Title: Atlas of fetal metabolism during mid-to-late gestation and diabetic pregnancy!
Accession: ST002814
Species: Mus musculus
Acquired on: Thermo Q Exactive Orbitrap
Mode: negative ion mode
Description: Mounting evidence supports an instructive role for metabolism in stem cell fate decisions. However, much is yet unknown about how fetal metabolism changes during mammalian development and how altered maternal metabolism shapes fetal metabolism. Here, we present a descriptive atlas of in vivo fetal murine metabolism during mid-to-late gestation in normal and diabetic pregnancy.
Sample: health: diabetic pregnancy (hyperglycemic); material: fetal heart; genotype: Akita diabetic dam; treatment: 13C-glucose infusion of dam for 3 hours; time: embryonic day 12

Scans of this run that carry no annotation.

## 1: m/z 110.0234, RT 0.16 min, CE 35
55.3856 100
60.0602 77
65.0706 80
68.2169 94
80.6763 85

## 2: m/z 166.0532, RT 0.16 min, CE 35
79.9559 31
80.9637 3
166.0531 100

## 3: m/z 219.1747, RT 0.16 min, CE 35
219.0906 1
219.1163 1
219.1303 1
219.1747 100
219.2701 1

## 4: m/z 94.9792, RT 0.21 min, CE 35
76.9686 98
94.9792 100

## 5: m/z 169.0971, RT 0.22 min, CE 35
68.0128 3
71.0123 5
79.8901 2
81.9516 4
109.8867 2
124.9695 2
125.0959 5
125.1058 2
169.0970 100

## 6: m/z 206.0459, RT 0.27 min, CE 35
79.9559 6
166.0532 100

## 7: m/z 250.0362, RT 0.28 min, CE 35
79.9560 3
166.0532 100

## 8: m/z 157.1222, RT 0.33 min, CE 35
90.9700 35
113.0596 12
157.1223 100

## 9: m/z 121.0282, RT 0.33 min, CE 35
57.9395 7
75.9955 6
93.0329 13
94.9924 8
121.0282 100

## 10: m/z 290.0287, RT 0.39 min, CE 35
53.0079 6
56.9334 7
61.9628 7
95.0921 9
166.0530 100
168.0480 9

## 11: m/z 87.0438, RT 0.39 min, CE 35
50.4717 5
51.3601 5
63.4815 7
65.1599 5
66.3498 6
77.7171 5
77.8863 6
87.0438 100

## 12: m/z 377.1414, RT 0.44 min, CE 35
79.9559 3
165.9973 2
166.0318 3
166.0531 100

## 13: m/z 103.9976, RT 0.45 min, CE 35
60.0077 100
86.0419 5
90.2314 3

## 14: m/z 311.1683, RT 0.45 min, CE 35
79.9729 2
109.0302 2
154.9146 2
159.8469 2
175.0677 3
183.0111 9
188.9384 3
216.0105 2
237.1257 3
311.1684 100

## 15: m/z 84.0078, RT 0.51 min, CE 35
73.2160 100

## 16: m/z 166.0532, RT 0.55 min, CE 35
79.9559 34
80.9637 3
166.0531 100

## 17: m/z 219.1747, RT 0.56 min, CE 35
219.0963 1
219.1152 1
219.1748 100
219.2115 1
219.2178 1
219.2655 1

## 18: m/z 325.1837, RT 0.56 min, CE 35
59.8976 2
60.0479 2
183.0112 6
201.8138 3
212.1066 3
325.1840 100

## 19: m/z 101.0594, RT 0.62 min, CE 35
57.0333 76
57.3942 13
59.0124 100
59.0236 30
71.6142 14
91.2450 20
97.5501 15

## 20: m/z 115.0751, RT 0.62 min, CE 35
68.9942 12
71.0124 100
71.0489 14
115.0752 38

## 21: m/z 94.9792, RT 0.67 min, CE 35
76.9686 94
94.9792 100

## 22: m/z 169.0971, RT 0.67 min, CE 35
71.0124 7
79.0381 2
100.9492 3
125.0957 4
130.1009 3
169.0970 100

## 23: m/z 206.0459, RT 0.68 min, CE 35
79.9560 6
166.0532 100

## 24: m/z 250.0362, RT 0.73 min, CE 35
79.9559 2
166.0532 100

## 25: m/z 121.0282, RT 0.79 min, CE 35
59.0238 6
79.9561 8
93.0332 19
94.9917 11
100.9488 7
121.0281 100

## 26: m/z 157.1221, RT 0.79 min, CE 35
90.9700 26
113.0594 10
157.1222 100

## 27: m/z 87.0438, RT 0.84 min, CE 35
55.3257 5
78.4555 6
83.1741 7
87.0438 100

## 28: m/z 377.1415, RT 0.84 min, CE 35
79.9559 3
166.0532 100
293.8095 2

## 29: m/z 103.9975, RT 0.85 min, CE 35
54.0054 4
58.0532 3
60.0077 100
64.0948 4

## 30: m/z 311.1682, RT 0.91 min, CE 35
74.0312 2
165.9066 2
183.0107 5
188.9384 5
219.1131 3
237.1223 4
311.1682 100

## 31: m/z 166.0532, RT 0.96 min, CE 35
79.9559 34
80.9637 3
166.0531 100

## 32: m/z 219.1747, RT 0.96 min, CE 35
219.0811 1
219.1152 1
219.1402 1
219.1747 100
219.2188 1
219.2566 1

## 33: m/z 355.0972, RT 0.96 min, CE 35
61.9867 2
79.9557 6
166.0532 100
191.0474 2
211.8674 2

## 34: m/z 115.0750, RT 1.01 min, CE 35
68.9944 13
71.0124 100
71.0489 18
78.1139 5
96.1138 7
115.0749 35

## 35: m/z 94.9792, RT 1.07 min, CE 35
76.9686 95
94.9792 100

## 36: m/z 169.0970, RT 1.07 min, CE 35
71.0125 8
125.0958 4
169.0970 100

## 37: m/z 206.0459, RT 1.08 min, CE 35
79.9558 7
166.0531 100

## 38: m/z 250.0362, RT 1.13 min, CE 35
79.9561 3
166.0531 100

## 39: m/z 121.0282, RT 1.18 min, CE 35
93.0332 14
94.9914 11
96.4026 9
121.0282 100

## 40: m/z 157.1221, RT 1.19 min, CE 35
59.0124 2
90.9700 31
97.0536 2
113.0594 12
134.9715 3
157.1223 100

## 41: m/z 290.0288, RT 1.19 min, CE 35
156.0641 7
166.0531 100
172.0248 6
224.0979 7
256.1985 6
279.0244 7
279.2763 7

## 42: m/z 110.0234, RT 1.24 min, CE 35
50.6229 85
60.6165 84
64.0796 94
70.3350 80
78.3554 91
83.8048 97
95.9750 100

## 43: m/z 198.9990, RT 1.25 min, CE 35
58.9925 20
68.9943 26
128.9547 2
128.9955 100
130.9911 3
146.9862 13
180.9426 3

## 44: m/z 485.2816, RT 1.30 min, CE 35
53.9185 1
53.9215 5
485.2816 100

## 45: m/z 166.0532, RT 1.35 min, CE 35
79.9559 35
80.9637 3
150.0093 1
166.0531 100

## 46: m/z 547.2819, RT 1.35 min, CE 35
53.9215 5
485.2815 100

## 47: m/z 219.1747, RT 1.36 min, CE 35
219.0840 1
219.1165 1
219.1384 1
219.1748 100
219.2201 1
219.2535 1

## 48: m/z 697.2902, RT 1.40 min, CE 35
60.9917 100
78.9577 3
297.1257 4
367.1674 3

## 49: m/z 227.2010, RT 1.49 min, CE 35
227.1145 1
227.1640 1
227.2010 100
227.2492 1

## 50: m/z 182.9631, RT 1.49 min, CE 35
68.9944 5
81.9679 3
103.9227 3
112.9599 100
112.9845 4
134.0650 3
182.9640 3

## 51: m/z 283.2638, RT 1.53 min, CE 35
283.1392 1
283.1960 1
283.2638 100
283.3163 1

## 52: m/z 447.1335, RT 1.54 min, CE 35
78.9576 5
148.9997 4
158.9248 1
179.0106 1
225.0071 1
417.1236 1
431.1013 1
447.1332 100

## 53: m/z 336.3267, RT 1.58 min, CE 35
58.0285 11
59.0123 2
78.9575 1
85.0280 1
99.0073 1
101.0594 3
102.0628 1
127.0750 1
205.1579 1
336.3269 100

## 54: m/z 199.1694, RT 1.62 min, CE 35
58.9925 1
68.9944 1
128.9956 3
146.9864 1
199.1694 100

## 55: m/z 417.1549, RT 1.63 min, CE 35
91.0539 4
135.0438 100

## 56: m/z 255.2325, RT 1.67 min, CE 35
255.1250 1
255.1779 1
255.2324 100

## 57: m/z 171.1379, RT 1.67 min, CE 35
153.0909 1
171.1379 100

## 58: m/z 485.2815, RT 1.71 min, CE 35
53.9187 1
53.9216 5
469.2505 1
485.2815 100

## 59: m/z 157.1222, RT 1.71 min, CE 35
157.0686 1
157.1223 100
157.1435 2
157.1700 1
157.1811 1

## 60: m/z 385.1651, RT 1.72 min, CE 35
59.0125 39
69.0332 14
85.0281 73
97.0281 32
119.0488 18
135.0438 15
148.9997 35
179.0104 9
205.1588 11
355.1674 100

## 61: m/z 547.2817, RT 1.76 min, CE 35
53.9215 5
485.2816 100

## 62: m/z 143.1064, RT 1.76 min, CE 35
143.0572 1
143.0677 1
143.0840 1
143.1064 100
143.1493 2

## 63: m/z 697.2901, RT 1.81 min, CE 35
60.9917 100
78.9576 3
297.1254 4
367.1670 3

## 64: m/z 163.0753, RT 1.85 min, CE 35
93.0332 4
108.0207 7
117.0355 2
117.0697 85
163.0753 100

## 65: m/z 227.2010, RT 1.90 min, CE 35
209.1655 3
227.2010 100

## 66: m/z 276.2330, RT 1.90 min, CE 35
58.0285 100

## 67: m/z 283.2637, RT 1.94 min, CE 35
283.1265 1
283.1982 1
283.2638 100
283.3857 1

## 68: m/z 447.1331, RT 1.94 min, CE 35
78.9577 5
121.0282 100
135.0438 7
148.9996 3
165.0181 98
447.1335 89

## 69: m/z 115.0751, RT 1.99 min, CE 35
71.0126 1
78.9348 1
115.0751 100

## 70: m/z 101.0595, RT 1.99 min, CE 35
57.0332 100
59.0125 11
59.0236 2
59.0489 27

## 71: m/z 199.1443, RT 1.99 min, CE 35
128.9954 2
181.1335 100
199.1452 3

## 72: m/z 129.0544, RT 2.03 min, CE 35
58.9925 100
59.0126 6
68.9944 82
73.0283 6
83.0489 5
85.0279 10
129.0546 44

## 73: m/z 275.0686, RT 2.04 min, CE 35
62.9628 100
78.9574 2
79.9558 4
80.9733 20
93.0332 69
151.0155 55
181.0259 16
275.0686 33

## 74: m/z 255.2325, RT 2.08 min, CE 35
255.1404 1
255.2324 100
255.3385 1

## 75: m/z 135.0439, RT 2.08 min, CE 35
91.0540 52
107.0486 2
108.0201 4
135.0438 100

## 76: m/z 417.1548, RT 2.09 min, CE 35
135.0438 100
151.0389 2

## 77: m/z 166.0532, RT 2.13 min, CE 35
59.0103 6
68.9942 10
81.9517 100
81.9784 7
96.1064 6
124.0752 8
153.0054 35

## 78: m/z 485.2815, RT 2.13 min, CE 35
53.9185 1
53.9215 5
469.2511 1
485.2814 100

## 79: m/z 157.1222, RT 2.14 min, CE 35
57.0333 1
59.0126 2
85.0644 1
90.9703 1
97.0645 1
111.0801 1
113.0595 3
113.0960 4
139.0749 2
157.1223 100

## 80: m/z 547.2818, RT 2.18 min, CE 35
53.9216 5
485.2815 100

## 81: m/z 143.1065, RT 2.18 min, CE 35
57.0332 1
59.0125 1
97.0642 1
99.0439 1
99.0802 1
125.0592 1
143.1064 100

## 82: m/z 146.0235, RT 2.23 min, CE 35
71.0128 47
73.0280 100
85.0281 64
87.0073 95
103.0285 75

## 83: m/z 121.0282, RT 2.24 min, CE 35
58.0721 1
60.9301 1
93.0333 6
108.0203 2
121.0282 100

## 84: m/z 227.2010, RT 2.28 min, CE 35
209.1653 1
227.2010 100

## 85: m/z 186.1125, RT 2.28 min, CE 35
97.0645 6
123.0803 2
125.0958 100
142.1226 7
168.1018 3
168.1213 2
186.1125 75

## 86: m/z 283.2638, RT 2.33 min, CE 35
283.1257 1
283.2003 1
283.2119 1
283.2637 100

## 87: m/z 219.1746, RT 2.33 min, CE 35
59.0123 1
87.0073 1
219.1748 100

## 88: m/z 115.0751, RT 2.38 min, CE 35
59.0123 1
66.9960 1
68.9944 2
71.0125 13
71.0488 1
86.8969 1
115.0751 100

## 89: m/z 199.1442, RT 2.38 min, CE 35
58.9925 3
68.9944 3
128.9955 15
181.1335 100
199.1468 3

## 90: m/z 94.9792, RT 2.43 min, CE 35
76.9686 98
94.9792 100

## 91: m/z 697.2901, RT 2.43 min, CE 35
60.9917 100
78.9578 3
297.1247 5
367.1668 3

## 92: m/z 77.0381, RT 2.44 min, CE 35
52.4728 87
59.9839 100
61.5778 93
63.5752 87
69.4673 93

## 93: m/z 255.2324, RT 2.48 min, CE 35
255.1369 1
255.1767 1
255.2324 100
255.3394 1

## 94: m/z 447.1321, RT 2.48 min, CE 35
78.9576 6
121.0281 33
135.0436 3
148.9998 3
165.0181 32
179.0109 1
417.1210 1
428.8026 1
447.1333 100

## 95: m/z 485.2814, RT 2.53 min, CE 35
53.9186 1
53.9215 5
485.2815 100

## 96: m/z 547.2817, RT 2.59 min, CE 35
53.9215 5
485.2814 100

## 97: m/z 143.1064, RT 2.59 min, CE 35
57.0332 1
59.0124 2
73.0282 1
78.9987 2
85.0281 1
97.0645 1
99.0437 2
99.0801 2
125.0596 2
143.1064 100

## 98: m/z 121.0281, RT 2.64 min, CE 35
64.0516 1
77.0384 2
93.0332 5
121.0282 100

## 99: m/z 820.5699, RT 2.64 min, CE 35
78.9576 23
124.9996 48
152.9948 10
163.0154 8
179.0105 7
253.2168 4
255.2324 100
256.2367 3
279.2324 3
281.2482 98

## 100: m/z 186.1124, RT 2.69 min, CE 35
97.0646 6
123.0802 3
125.0959 100
142.1225 7
168.1013 3
186.1126 75
